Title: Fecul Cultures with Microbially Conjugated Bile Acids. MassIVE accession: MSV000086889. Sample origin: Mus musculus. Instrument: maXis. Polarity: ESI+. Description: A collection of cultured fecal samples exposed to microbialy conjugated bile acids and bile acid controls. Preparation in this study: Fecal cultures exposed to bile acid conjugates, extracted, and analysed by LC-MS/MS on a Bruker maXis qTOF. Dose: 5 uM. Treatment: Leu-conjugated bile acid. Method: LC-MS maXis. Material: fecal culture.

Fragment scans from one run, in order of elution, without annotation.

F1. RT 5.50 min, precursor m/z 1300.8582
peak_mz = [201.873, 486.256, 489.232, 839.560, 840.564, 841.563, 892.580, 894.572, 897.526, 898.543]
I = [7, 5, 14, 100, 46, 10, 5, 5, 29, 8]

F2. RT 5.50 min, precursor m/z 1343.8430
peak_mz = [374.283, 431.271, 839.568, 840.568, 841.575, 937.536]
I = [5, 6, 100, 80, 16, 10]

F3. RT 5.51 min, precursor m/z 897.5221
peak_mz = [193.085, 209.112, 253.139, 431.278, 432.284, 433.286, 462.040, 489.229, 490.232, 491.234]
I = [7, 8, 6, 25, 11, 10, 7, 100, 14, 32]

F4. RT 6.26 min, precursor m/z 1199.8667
peak_mz = [415.279, 416.282, 417.286, 433.290, 434.292, 807.570, 808.573, 809.577, 810.581]
I = [100, 25, 4, 16, 4, 99, 55, 13, 2]

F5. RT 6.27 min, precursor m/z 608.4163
peak_mz = [195.133, 321.253, 339.271, 340.282, 357.276, 358.280, 412.768, 449.255, 467.262, 599.416]
I = [5, 5, 5, 4, 100, 21, 4, 6, 10, 5]

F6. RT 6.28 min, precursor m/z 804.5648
peak_mz = [357.276, 358.280, 375.286, 410.324, 415.279, 416.283, 433.289, 434.295, 608.419, 608.921]
I = [11, 3, 3, 6, 100, 16, 15, 2, 4, 3]

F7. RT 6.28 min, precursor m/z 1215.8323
peak_mz = [431.255, 432.261, 823.541, 824.542, 825.545, 1215.844]
I = [30, 6, 100, 52, 15, 2]

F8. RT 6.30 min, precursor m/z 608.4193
peak_mz = [195.132, 203.178, 339.267, 357.273, 358.279, 359.281, 412.262, 449.260, 450.267, 467.267]
I = [4, 6, 12, 100, 50, 9, 8, 6, 5, 9]

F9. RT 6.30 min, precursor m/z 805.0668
peak_mz = [357.275, 375.287, 410.324, 413.262, 415.279, 416.283, 433.290, 434.295, 608.923]
I = [9, 3, 5, 7, 100, 19, 16, 3, 2]

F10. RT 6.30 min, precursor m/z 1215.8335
peak_mz = [431.254, 432.248, 433.267, 821.505, 822.512, 823.529, 824.534, 825.535, 826.551, 827.525]
I = [31, 7, 2, 5, 3, 100, 52, 11, 5, 2]

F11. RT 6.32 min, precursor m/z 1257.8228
peak_mz = [471.220, 473.235, 474.238, 475.234, 476.240, 865.532, 866.529, 867.529, 868.531]
I = [5, 100, 24, 27, 7, 14, 11, 7, 2]

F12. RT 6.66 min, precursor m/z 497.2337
peak_mz = [104.105, 124.947, 124.998, 138.061, 167.978, 184.072, 239.127, 308.200, 313.279, 437.203]
I = [24, 4, 12, 4, 5, 100, 4, 5, 4, 4]

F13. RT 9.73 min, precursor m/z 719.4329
peak_mz = [123.043, 137.056, 184.073, 197.077, 255.115, 327.140, 327.175, 329.156, 330.154, 413.265]
I = [11, 11, 41, 13, 13, 20, 14, 100, 14, 10]

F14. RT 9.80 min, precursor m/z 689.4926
peak_mz = [123.039, 137.055, 181.085, 193.079, 195.097, 197.079, 267.120, 329.154, 552.522, 689.495]
I = [17, 27, 13, 16, 12, 22, 12, 14, 14, 100]

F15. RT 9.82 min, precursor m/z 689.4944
peak_mz = [123.044, 137.052, 184.070, 295.153, 335.158, 335.215, 343.160, 369.183, 391.243, 689.491]
I = [9, 18, 9, 12, 10, 17, 11, 12, 16, 100]

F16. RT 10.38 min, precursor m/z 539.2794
peak_mz = [137.053, 181.082, 223.094, 267.120, 281.289, 282.277, 283.282, 295.113, 295.159, 299.304]
I = [13, 11, 8, 10, 10, 100, 14, 10, 10, 11]

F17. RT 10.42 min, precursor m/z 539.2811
peak_mz = [123.039, 181.080, 193.080, 281.294, 282.277, 283.282, 295.145, 299.303, 300.319, 309.159]
I = [9, 10, 8, 12, 100, 30, 7, 22, 7, 8]

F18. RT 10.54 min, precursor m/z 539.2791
peak_mz = [133.102, 163.071, 179.063, 181.083, 207.095, 264.265, 281.295, 282.276, 283.279, 299.300]
I = [7, 10, 8, 9, 7, 9, 27, 100, 28, 9]

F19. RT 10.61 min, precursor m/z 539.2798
peak_mz = [109.102, 123.041, 193.083, 209.080, 235.130, 281.296, 282.280, 283.282, 299.311, 300.309]
I = [12, 11, 12, 16, 11, 14, 100, 20, 18, 15]

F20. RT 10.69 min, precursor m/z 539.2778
peak_mz = [123.080, 181.079, 193.078, 195.092, 209.083, 223.087, 281.290, 282.276, 283.278, 299.301]
I = [8, 14, 8, 13, 11, 12, 12, 100, 25, 19]

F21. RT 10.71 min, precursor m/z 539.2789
peak_mz = [123.036, 181.082, 235.124, 237.110, 281.290, 282.277, 283.281, 295.147, 299.307, 323.133]
I = [12, 18, 12, 14, 14, 100, 26, 11, 23, 12]

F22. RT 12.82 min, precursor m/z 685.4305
peak_mz = [183.062, 209.074, 251.154, 253.104, 293.177, 295.146, 329.156, 367.174, 413.174, 685.433]
I = [8, 11, 6, 8, 6, 6, 15, 7, 7, 100]

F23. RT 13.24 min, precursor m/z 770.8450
peak_mz = [158.962, 226.948, 227.959, 242.926, 270.974, 362.920, 430.907, 439.872, 498.901, 556.851]
I = [7, 100, 5, 5, 6, 34, 17, 7, 7, 5]
